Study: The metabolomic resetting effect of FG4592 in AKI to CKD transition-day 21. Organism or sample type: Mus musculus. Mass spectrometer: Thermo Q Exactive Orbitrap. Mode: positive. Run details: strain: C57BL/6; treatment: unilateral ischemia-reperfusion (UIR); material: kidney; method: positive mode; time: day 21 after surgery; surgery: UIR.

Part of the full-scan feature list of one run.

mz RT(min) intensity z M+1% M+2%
170.1 1.38 2.3e6 - - -
136.0 1.38 1.3e6 - - -
157.1 1.38 1.1e6 - - -
162.1 1.38 1.1e6 - - -
152.0 1.38 9.8e5 - - -
121.1 1.38 6.7e5 - - -
153.1 1.38 6.7e5 - - -
301.0 1.38 6.7e5 - - -
223.1 1.38 4.8e5 - - -
180.1 1.38 1.9e5 - - -
399.1 1.40 3.4e6 - - -
323.1 1.40 3.3e6 - - -
127.0 1.40 2.3e6 - - -
128.1 1.40 2.2e6 - - -
150.0 1.40 1.9e6 - - -
285.1 1.40 1.6e6 - - -
389.1 1.40 1.6e6 - - -
122.1 1.40 1.5e6 - - -
122.1 1.40 1.5e6 - - -
223.1 1.40 1.4e6 - - -
162.1 1.40 1.4e6 - - -
188.1 1.40 1.3e6 - - -
150.0 1.40 1.1e6 - - -
166.0 1.40 1.1e6 - - -
121.0 1.40 8.0e5 - - -
182.0 1.40 7.7e5 - - -
218.0 1.40 3.6e5 - - -
356.0 1.40 3.1e5 - - -
210.1 1.40 2.9e5 - - -
293.1 1.40 2.6e5 - - -
332.1 1.42 2.4e6 - - -
206.1 1.42 2.3e6 - - -
171.1 1.42 1.9e6 - - -
403.1 1.42 1.8e6 1 31 -
392.1 1.42 1.7e6 - - -
219.1 1.42 1.6e6 - - -
164.0 1.42 1.0e6 - - -
146.1 1.42 1.0e6 - - -
185.0 1.42 1.0e6 - - -
276.1 1.42 8.3e5 - - -
274.1 1.42 6.7e5 - - -
633.0 1.42 6.4e5 - - -
83.1 1.42 5.1e5 - - -
119.1 1.42 4.4e5 - - -
183.0 1.42 3.5e5 - - -
169.1 1.42 3.4e5 - - -
84.0 1.43 3.5e6 1 13 -
231.1 1.43 3.5e6 1 22 -
304.1 1.43 3.3e6 - - -
252.1 1.43 3.2e6 1 24 -
263.2 1.43 2.9e6 - - -
201.1 1.43 2.9e6 - - -
367.1 1.43 2.7e6 - - -
206.1 1.43 2.2e6 - - -
101.1 1.43 1.9e6 - - -
481.0 1.43 1.6e6 - - -
113.0 1.43 1.2e6 - - -
253.0 1.43 1.0e6 - - -
185.1 1.43 1.0e6 - - -
392.1 1.43 8.8e5 - - -
151.1 1.43 8.2e5 - - -
173.1 1.43 7.7e5 - - -
178.1 1.43 7.2e5 - - -
523.0 1.43 7.2e5 - - -
539.0 1.43 6.9e5 - - -
287.1 1.43 5.2e5 - - -
167.0 1.43 4.5e5 - - -
163.1 1.45 3.0e6 - - -
376.1 1.45 2.7e6 - - -
221.1 1.45 2.4e6 - - -
137.1 1.45 1.7e6 - - -
269.1 1.45 1.1e6 - - -
559.1 1.45 1.0e6 - - -
398.1 1.45 1.0e6 - - -
378.1 1.45 2.0e5 - - -
278.1 1.47 3.7e6 - - -
110.0 1.47 2.5e6 - - -
282.1 1.47 2.3e6 - - -
168.1 1.47 2.2e6 - - -
217.1 1.47 2.1e6 - - -
91.1 1.47 2.1e6 - - -
245.1 1.47 1.8e6 - - -
234.1 1.47 1.6e6 - - -
277.1 1.47 1.5e6 - - -
309.1 1.47 1.4e6 - - -
172.1 1.47 1.4e6 - - -
262.1 1.47 1.2e6 - - -
276.1 1.47 1.2e6 - - -
351.2 1.47 1.2e6 - - -
371.1 1.47 1.1e6 - - -
92.7 1.47 1.0e6 - - -
282.1 1.47 8.9e5 - - -
471.1 1.47 8.0e5 - - -
318.1 1.47 8.0e5 - - -
429.1 1.47 6.5e5 - - -
116.1 1.47 5.9e5 - - -
109.0 1.47 5.1e5 - - -
211.1 1.47 4.2e5 - - -
315.1 1.47 2.7e5 - - -
140.0 1.49 3.3e6 - - -
